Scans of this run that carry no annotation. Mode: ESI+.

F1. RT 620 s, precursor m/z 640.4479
m/z 639.4040:4.1,640.4450:100.0.

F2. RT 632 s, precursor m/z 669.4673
m/z 283.2656:3.6,669.4644:100.0.

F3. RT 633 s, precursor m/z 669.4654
m/z 311.2965:4.3,669.4671:100.0.

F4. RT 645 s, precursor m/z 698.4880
m/z 173.1563:3.6,577.5295:6.0,599.4984:4.1,601.5283:4.4,603.5360:9.0,698.4894:100.0.

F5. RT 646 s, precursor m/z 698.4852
m/z 265.2548:7.2,577.5183:6.6,599.5062:4.9,601.5253:5.1,603.5328:8.2,698.4865:100.0.

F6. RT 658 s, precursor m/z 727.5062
m/z 123.1162:5.2,148.9980:27.1,577.5140:6.6,599.5016:20.3,600.5033:10.6,601.5211:13.9,602.5174:5.1,603.5366:51.1,604.5375:15.6,605.5495:4.7,627.5374:6.9,685.4409:11.8,725.4447:4.7,725.5067:24.6,727.5062:100.0.

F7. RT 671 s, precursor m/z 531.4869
m/z 531.3187:4.4,531.3856:11.6,531.4859:100.0.

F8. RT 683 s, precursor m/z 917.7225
m/z 109.1009:2.4,319.2266:11.2,320.2296:5.7,621.4780:4.1,637.4794:8.4,639.4938:3.7,640.5049:2.5,751.5251:4.5,917.7204:100.0.

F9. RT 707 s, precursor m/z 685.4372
m/z 685.4362:100.0.

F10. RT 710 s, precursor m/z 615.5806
m/z 615.4086:1.3,615.5809:100.0.

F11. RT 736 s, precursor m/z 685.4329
m/z 446.9908:4.6,683.4353:7.4,685.4355:100.0.

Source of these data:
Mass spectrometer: maXis
Run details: method: C18 reverse phase, positive ESI, maXis Impact HD; run type: blank
Title: GFOP - Food - Italy - Italy plate2
